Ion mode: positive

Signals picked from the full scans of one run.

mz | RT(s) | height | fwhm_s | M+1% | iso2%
498.325 | 634 | 4.9e0 | 4 | - | -
112.960 | 634 | 1.2e1 | 5 | - | -
112.519 | 635 | 1.5e1 | 11 | - | -
701.347 | 635 | 1.1e1 | 5 | - | -
102.034 | 635 | 8.1e0 | 3 | - | -
158.002 | 635 | 1.7e1 | 3 | - | -
282.914 | 635 | 7.1e0 | 5 | - | -
169.977 | 636 | 1.4e1 | 4 | - | -
155.968 | 636 | 4.1e0 | 3 | - | -
114.022 | 636 | 5.1e0 | 5 | - | -
577.278 | 637 | 3.0e0 | 3 | - | -
169.983 | 638 | 1.9e1 | 5 | - | -
477.289 | 638 | 1.7e1 | 6 | - | -
262.243 | 638 | 5.1e0 | 4 | - | -
199.981 | 638 | 4.1e0 | 5 | - | -
139.985 | 638 | 2.7e1 | 3 | - | -
117.963 | 638 | 1.2e1 | 6 | - | -
109.515 | 638 | 3.0e0 | 5 | - | -
153.971 | 639 | 9.1e0 | 6 | - | -
245.887 | 639 | 5.1e0 | 4 | - | -
195.994 | 639 | 3.0e0 | 6 | - | -
111.779 | 639 | 3.0e0 | 6 | - | -
172.001 | 639 | 8.1e0 | 4 | - | -
145.955 | 640 | 1.4e1 | 3 | - | -
101.007 | 640 | 7.0e0 | 3 | - | -
240.895 | 640 | 2.0e0 | 5 | - | -
695.400 | 640 | 1.6e1 | 5 | - | -
137.967 | 640 | 4.5e0 | 6 | - | -
490.305 | 640 | 3.5e0 | 3 | - | -
730.289 | 641 | 3.0e1 | 6 | - | -
188.977 | 641 | 5.1e0 | 4 | - | -
111.899 | 641 | 4.1e0 | 3 | - | -
101.511 | 641 | 4.1e0 | 2 | - | -
100.013 | 642 | 9.1e0 | 3 | - | -
286.616 | 642 | 5.1e0 | 6 | - | -
129.969 | 642 | 3.0e0 | 5 | - | -
102.098 | 642 | 2.2e0 | 4 | - | -
113.518 | 642 | 2.0e0 | 3 | - | -
109.986 | 643 | 2.0e0 | 4 | - | -
184.988 | 643 | 2.5e1 | 7 | - | -
699.353 | 643 | 2.4e1 | 4 | - | -
367.144 | 643 | 1.7e1 | 6 | - | -
101.504 | 643 | 4.1e0 | 5 | - | -
102.036 | 643 | 3.0e0 | 5 | - | -
731.290 | 644 | 2.1e1 | 3 | - | -
125.962 | 644 | 5.1e0 | 3 | - | -
111.379 | 644 | 2.0e0 | 7 | - | -
242.897 | 644 | 7.1e0 | 2 | - | -
160.982 | 644 | 5.1e0 | 4 | - | -
291.882 | 644 | 2.0e0 | 3 | - | -
141.000 | 646 | 1.7e1 | 6 | - | -
261.223 | 646 | 1.3e1 | 4 | - | -
101.069 | 646 | 8.1e0 | 6 | - | -
154.988 | 646 | 1.7e1 | 5 | - | -
694.400 | 647 | 2.9e1 | 7 | - | -
101.507 | 647 | 4.5e0 | 5 | - | -
519.333 | 647 | 3.4e1 | 3 | - | -
111.982 | 647 | 1.8e1 | 5 | - | -
158.004 | 647 | 1.7e1 | 4 | - | -
101.008 | 647 | 4.1e0 | 6 | - | -
139.992 | 648 | 3.0e1 | 9 | - | -
115.971 | 649 | 1.9e1 | 6 | - | -
112.519 | 649 | 1.5e1 | 13 | - | -
159.963 | 649 | 1.3e1 | 5 | - | -
100.963 | 650 | 4.1e0 | 4 | - | -
143.966 | 650 | 2.9e1 | 5 | - | -
577.285 | 650 | 1.7e1 | 10 | - | -
113.018 | 650 | 1.5e1 | 8 | - | -
100.014 | 650 | 1.4e1 | 6 | - | -
303.879 | 650 | 6.1e0 | 5 | - | -
114.076 | 650 | 3.0e0 | 13 | - | -
131.989 | 650 | 2.0e0 | 6 | - | -
148.967 | 651 | 3.0e0 | 3 | - | -
142.990 | 652 | 1.3e1 | 2 | - | -
128.953 | 652 | 3.2e1 | 6 | - | -
184.988 | 652 | 2.7e1 | 6 | - | -
109.024 | 652 | 5.4e0 | 3 | - | -
578.285 | 652 | 4.1e0 | 4 | - | -
114.969 | 653 | 1.1e1 | 6 | - | -
130.009 | 653 | 1.1e1 | 8 | - | -
452.250 | 653 | 8.0e0 | 4 | - | -
349.154 | 653 | 5.1e0 | 5 | - | -
111.902 | 653 | 3.0e0 | 2 | - | -
171.991 | 654 | 1.4e1 | 4 | - | -
169.982 | 654 | 1.0e1 | 5 | - | -
127.973 | 654 | 6.1e0 | 3 | - | -
183.958 | 654 | 3.0e0 | 4 | - | -
112.724 | 654 | 2.0e0 | 7 | - | -
145.959 | 655 | 1.0e1 | 5 | - | -
329.880 | 655 | 2.0e0 | 4 | - | -
110.528 | 655 | 5.1e0 | 4 | - | -
500.299 | 655 | 2.0e0 | 4 | - | -
519.323 | 656 | 3.1e1 | 5 | - | -
159.973 | 656 | 1.2e1 | 3 | - | -
108.968 | 656 | 2.0e0 | 5 | - | -
241.887 | 656 | 2.1e1 | 5 | - | -
201.987 | 656 | 3.0e0 | 4 | - | -
115.968 | 657 | 1.9e1 | 5 | - | -
165.995 | 657 | 9.1e0 | 8 | - | -
355.290 | 657 | 5.1e0 | 5 | - | -
112.115 | 657 | 4.1e0 | 2 | - | -
112.959 | 658 | 1.1e1 | 7 | - | -
167.980 | 658 | 5.1e0 | 5 | - | -
111.690 | 658 | 3.0e0 | 3 | - | -
101.013 | 658 | 5.1e0 | 3 | - | -
113.515 | 658 | 3.0e0 | 4 | - | -
109.021 | 659 | 3.0e0 | 3 | - | -
137.962 | 659 | 3.2e0 | 5 | - | -
115.966 | 660 | 2.4e1 | 20 | - | -
154.990 | 660 | 1.9e1 | 6 | - | -
153.989 | 660 | 9.5e0 | 4 | - | -
527.235 | 660 | 1.2e1 | 8 | - | -
101.074 | 660 | 8.1e0 | 6 | - | -
109.526 | 660 | 5.1e0 | 3 | - | -
127.973 | 660 | 5.1e0 | 4 | - | -
108.524 | 660 | 2.0e0 | 4 | - | -
505.268 | 661 | 2.6e1 | 9 | - | -
149.025 | 661 | 4.1e0 | 4 | - | -
111.794 | 661 | 3.3e0 | 5 | - | -
102.509 | 661 | 5.1e0 | 3 | - | -
199.996 | 661 | 4.1e0 | 5 | - | -
187.955 | 661 | 3.0e0 | 4 | - | -
128.955 | 662 | 3.4e1 | 10 | - | -
519.172 | 662 | 2.0e0 | 4 | - | -
128.028 | 663 | 4.1e0 | 4 | - | -
137.969 | 663 | 8.1e0 | 5 | - | -
126.963 | 663 | 6.1e0 | 5 | - | -
139.025 | 663 | 2.0e0 | 4 | - | -
111.521 | 664 | 2.7e1 | 23 | - | -
111.984 | 665 | 1.5e1 | 9 | - | -
335.056 | 665 | 2.0e0 | 4 | - | -
115.965 | 665 | 2.2e1 | 6 | - | -
140.999 | 665 | 1.9e1 | 8 | - | -
295.906 | 665 | 3.0e0 | 4 | - | -
487.240 | 666 | 1.3e1 | 4 | - | -
110.524 | 666 | 8.1e0 | 4 | - | -
130.970 | 667 | 3.1e1 | 17 | - | -
243.888 | 667 | 1.5e1 | 7 | - | -
634.204 | 667 | 9.1e0 | 5 | - | -
109.020 | 667 | 3.3e0 | 10 | - | -
580.294 | 667 | 2.3e1 | 4 | - | -
101.509 | 667 | 7.1e0 | 9 | - | -
102.127 | 667 | 7.1e0 | 7 | - | -
563.153 | 667 | 5.1e0 | 5 | - | -
111.763 | 667 | 3.0e0 | 4 | - | -
115.114 | 667 | 2.0e0 | 5 | - | -
142.992 | 668 | 1.3e1 | 8 | - | -
101.069 | 668 | 1.2e1 | 3 | - | -
163.102 | 668 | 2.0e0 | 4 | - | -
278.223 | 669 | 2.0e1 | 8 | - | -
578.252 | 669 | 3.0e0 | 5 | - | -
149.025 | 669 | 8.1e0 | 2 | - | -
115.968 | 670 | 2.8e1 | 8 | - | -
633.198 | 670 | 2.0e1 | 5 | - | -
112.518 | 670 | 1.8e1 | 5 | - | -
113.014 | 670 | 1.3e1 | 8 | - | -
351.152 | 670 | 4.1e0 | 5 | - | -
155.973 | 670 | 3.0e0 | 5 | - | -
100.015 | 670 | 1.8e1 | 4 | - | -
158.003 | 670 | 1.3e1 | 5 | - | -
114.976 | 670 | 8.1e0 | 6 | - | -
637.202 | 670 | 7.5e0 | 4 | - | -
185.990 | 670 | 5.9e0 | 3 | - | -
109.522 | 670 | 5.1e0 | 3 | - | -
278.635 | 670 | 3.0e0 | 4 | - | -
632.199 | 671 | 1.5e1 | 3 | - | -
112.960 | 671 | 1.4e1 | 9 | - | -
156.964 | 671 | 6.9e0 | 6 | - | -
337.278 | 671 | 1.4e1 | 4 | - | -
145.930 | 671 | 8.1e0 | 4 | - | -
144.987 | 671 | 8.1e0 | 5 | - | -
130.011 | 672 | 5.1e0 | 4 | - | -
467.142 | 672 | 3.0e0 | 5 | - | -
241.885 | 672 | 2.0e1 | 5 | - | -
497.318 | 673 | 1.6e1 | 4 | - | -
147.976 | 673 | 4.1e0 | 3 | - | -
101.072 | 674 | 8.1e0 | 3 | - | -
114.013 | 674 | 7.1e0 | 4 | - | -
537.307 | 674 | 1.2e1 | 6 | - | -
101.011 | 674 | 7.1e0 | 5 | - | -
128.953 | 675 | 3.6e1 | 21 | - | -
111.524 | 675 | 2.7e1 | 3 | - | -
241.888 | 675 | 2.1e1 | 6 | - | -
159.969 | 675 | 1.4e1 | 8 | - | -
353.278 | 675 | 3.5e1 | 6 | - | -
114.019 | 675 | 4.6e0 | 5 | - | -
334.253 | 676 | 2.3e1 | 6 | - | -
109.515 | 676 | 3.0e0 | 5 | - | -
184.985 | 677 | 3.3e1 | 5 | - | -
488.251 | 677 | 2.7e1 | 5 | - | -
507.284 | 677 | 2.0e1 | 3 | - | -
142.989 | 677 | 1.0e1 | 4 | - | -
505.265 | 678 | 3.5e1 | 6 | - | -
259.216 | 678 | 1.6e1 | 4 | - | -
165.985 | 678 | 1.3e1 | 7 | - | -
527.246 | 678 | 2.2e1 | 5 | - | -
460.290 | 678 | 6.1e0 | 4 | - | -
154.993 | 679 | 2.0e1 | 5 | - | -
497.313 | 679 | 1.3e1 | 6 | - | -
563.174 | 679 | 1.1e1 | 5 | - | -
